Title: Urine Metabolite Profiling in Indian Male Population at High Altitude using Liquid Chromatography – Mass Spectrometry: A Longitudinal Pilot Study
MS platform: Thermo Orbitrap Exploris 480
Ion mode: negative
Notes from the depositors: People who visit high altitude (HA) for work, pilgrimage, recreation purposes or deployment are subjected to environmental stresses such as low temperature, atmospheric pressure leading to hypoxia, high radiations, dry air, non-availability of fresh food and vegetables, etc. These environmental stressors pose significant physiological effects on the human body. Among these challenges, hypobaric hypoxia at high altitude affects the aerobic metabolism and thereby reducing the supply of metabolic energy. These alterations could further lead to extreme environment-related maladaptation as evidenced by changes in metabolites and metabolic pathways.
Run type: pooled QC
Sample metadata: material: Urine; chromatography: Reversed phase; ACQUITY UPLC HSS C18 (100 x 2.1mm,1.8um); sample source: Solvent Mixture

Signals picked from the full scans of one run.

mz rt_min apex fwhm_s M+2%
195.810 5.15 1.7e7 6 -
241.118 5.17 1.8e8 5 1
305.033 5.17 1.9e7 5 -
505.229 5.18 1.6e7 4 -
371.097 5.22 2.3e7 9 -
476.111 5.24 1.9e8 8 4
303.017 5.24 1.4e8 6 6
635.207 5.24 4.2e7 5 7
215.001 5.24 3.6e7 6 4
263.103 5.25 2.2e9 7 1
527.213 5.25 9.0e8 6 5
145.061 5.25 1.0e8 7 2
289.038 5.29 2.4e7 5 -
623.207 5.29 2.1e7 4 -
159.066 5.30 7.3e7 6 -
415.123 5.30 2.9e7 5 -
359.097 5.30 2.2e7 5 -
178.050 5.32 1.4e8 35 -
377.144 5.32 1.5e7 8 -
242.996 5.34 3.2e7 6 3
257.102 5.34 1.5e7 5 -
258.991 5.35 1.1e8 6 4
261.087 5.35 4.4e7 5 -
275.022 5.37 1.6e8 6 4
203.092 5.37 2.0e7 4 -
355.102 5.39 3.7e7 5 -
341.086 5.40 2.8e7 4 -
197.807 5.40 2.3e7 13 -
195.810 5.40 1.6e7 12 -
241.118 5.42 5.0e8 5 1
483.244 5.42 3.7e7 4 -
145.061 5.42 3.6e7 5 -
263.022 5.44 1.7e7 5 -
289.001 5.45 3.2e7 5 5
401.180 5.45 1.5e7 5 -
259.118 5.47 3.3e7 9 -
357.118 5.47 2.8e7 5 3
215.092 5.47 1.8e7 7 -
273.006 5.49 6.7e8 6 4
245.012 5.49 1.7e8 5 4
193.050 5.49 3.7e7 6 -
240.980 5.49 1.5e7 4 -
355.102 5.52 1.1e8 5 3
233.012 5.52 6.2e7 5 4
711.212 5.52 2.7e7 3 -
371.097 5.54 2.8e7 4 -
299.076 5.54 2.0e7 5 -
175.024 5.54 1.9e7 6 -
399.164 5.55 1.1e8 5 3
203.001 5.57 6.6e8 8 5
603.173 5.57 7.3e7 5 4
171.066 5.57 6.8e7 5 -
359.133 5.59 3.2e7 7 -
201.113 5.59 3.0e7 5 -
369.081 5.59 2.8e7 8 3
192.066 5.59 2.3e7 5 -
349.113 5.59 1.6e7 6 -
273.090 5.60 2.1e7 6 5
250.071 5.62 8.6e7 5 -
443.191 5.62 2.0e7 5 -
238.108 5.62 1.6e7 5 -
606.181 5.62 1.6e7 4 -
385.113 5.64 2.1e7 5 -
401.144 5.64 1.6e7 26 -
371.097 5.65 3.9e7 5 -
172.097 5.69 2.3e7 5 -
357.118 5.69 1.9e7 5 -
287.022 5.70 2.1e8 6 5
377.144 5.70 1.3e8 5 2
295.129 5.70 3.7e7 4 -
241.118 5.70 2.3e7 5 -
302.114 5.72 1.0e8 5 2
217.107 5.72 2.1e7 4 -
515.122 5.72 1.7e7 4 -
153.019 5.74 6.6e7 10 -
259.118 5.74 3.7e7 5 -
401.180 5.74 3.3e7 5 3
242.996 5.74 1.7e7 5 -
403.159 5.76 6.1e7 8 3
208.061 5.77 9.0e7 5 -
263.022 5.77 8.3e7 5 4
417.139 5.77 1.8e7 6 -
257.048 5.79 2.1e7 5 -
399.092 5.79 2.1e7 4 -
361.113 5.79 1.6e7 11 -
243.134 5.82 1.4e8 4 -
359.133 5.82 6.8e7 5 2
371.133 5.84 3.5e7 6 2
215.092 5.86 2.8e7 9 -
259.027 5.86 2.0e7 7 4
197.807 5.87 2.2e7 27 -
127.076 5.87 2.0e7 4 -
192.066 5.87 1.8e7 5 -
361.149 5.87 1.7e7 7 -
201.113 5.89 2.9e8 4 1
187.006 5.89 2.2e7 6 -
182.082 5.89 1.9e7 4 -
259.118 5.91 6.5e7 4 -
371.097 5.91 3.1e7 8 2
242.012 5.92 5.9e7 4 5
171.066 5.92 5.3e7 7 -
127.076 5.92 3.1e7 6 -
341.123 5.92 2.7e7 5 -
443.191 5.92 2.3e7 5 3
225.112 5.92 1.5e7 8 -
264.087 5.94 1.2e8 5 -
239.092 5.94 3.8e7 5 -
335.134 5.94 1.6e7 6 -
350.087 5.96 6.4e7 5 -
215.092 5.97 6.4e7 3 -
199.097 5.97 4.0e7 5 -
170.082 5.97 2.4e7 5 -
445.206 5.97 2.1e7 5 -
178.050 5.99 6.1e7 16 -
289.038 6.01 5.0e7 7 5
271.027 6.01 2.8e7 5 4
501.196 6.01 2.7e7 5 -
336.071 6.02 6.3e7 4 -
193.035 6.02 3.2e7 5 -
416.137 6.02 2.3e7 5 -
673.150 6.02 2.1e7 4 -
375.128 6.02 1.7e7 5 -
194.045 6.04 1.7e8 4 1
345.154 6.04 6.5e7 4 2
150.056 6.04 4.3e7 3 -
184.097 6.04 3.2e7 5 -
373.113 6.04 2.3e7 8 -
273.043 6.04 1.7e7 5 -
238.108 6.06 1.6e7 5 -
245.048 6.07 4.0e7 6 4
107.050 6.09 2.6e7 4 -
197.807 6.11 3.8e7 10 -
538.100 6.11 3.7e7 5 7
195.810 6.12 3.2e7 9 -
199.804 6.12 1.8e7 9 -
187.006 6.14 2.1e9 13 4
188.006 6.14 1.5e7 10 -
283.081 6.17 7.6e7 5 -
217.107 6.17 5.9e7 5 -
187.001 6.17 1.8e7 10 -
547.147 6.19 2.6e7 6 -
687.194 6.22 1.6e7 5 -
710.228 6.22 1.6e7 5 -
350.087 6.24 3.9e8 5 2
701.181 6.24 2.6e8 4 11
538.100 6.24 1.9e8 5 4
238.017 6.24 3.3e7 7 -
499.180 6.24 2.6e7 5 6
173.081 6.25 1.3e8 6 -
178.050 6.25 5.0e7 11 -
193.035 6.25 3.6e7 4 -
606.228 6.27 7.7e7 4 -
373.113 6.27 3.8e7 6 3
281.113 6.27 2.7e7 5 -
445.206 6.27 2.6e7 6 6
363.128 6.27 2.5e7 9 -
633.220 6.27 1.7e7 7 -
255.134 6.29 4.0e8 4 1
511.275 6.29 2.9e7 4 -
443.147 6.29 1.9e7 5 -
145.061 6.29 1.7e7 5 -
447.222 6.29 1.6e7 6 -
197.807 6.30 2.8e7 6 -
195.810 6.30 2.0e7 6 -
287.149 6.30 1.7e7 5 -
459.185 6.34 6.7e7 5 4
219.123 6.34 2.7e7 7 -
245.048 6.34 1.7e7 7 -
647.199 6.34 1.7e7 4 -
359.133 6.37 1.0e8 6 2
192.066 6.37 5.4e7 4 -
175.097 6.39 1.7e7 3 -
185.081 6.41 1.5e8 5 -
379.159 6.44 2.4e8 4 3
567.173 6.44 4.4e7 4 -
759.326 6.44 2.1e7 4 -
375.128 6.46 1.6e8 4 3
373.113 6.46 9.8e7 4 -
569.131 6.46 7.7e7 5 -
267.134 6.46 7.4e7 5 -
445.170 6.46 1.5e7 9 -
629.152 6.47 9.1e7 5 4
599.142 6.47 5.8e7 6 5
403.159 6.47 3.7e7 12 3
217.107 6.49 1.2e8 4 -
363.074 6.49 4.1e7 5 -
341.123 6.49 2.4e7 5 -
204.066 6.51 2.4e7 4 -
445.206 6.51 2.0e7 5 -
439.159 6.52 4.3e7 7 3
446.111 6.52 2.0e7 5 -
347.170 6.52 1.7e7 9 -
285.133 6.52 1.7e7 7 -
195.066 6.52 1.7e7 4 -
283.154 6.54 8.9e7 4 -
209.045 6.54 4.1e7 4 -
211.060 6.54 2.2e7 4 -
212.001 6.54 1.8e7 7 -
271.064 6.54 1.7e7 6 -
507.189 6.56 2.2e7 4 -
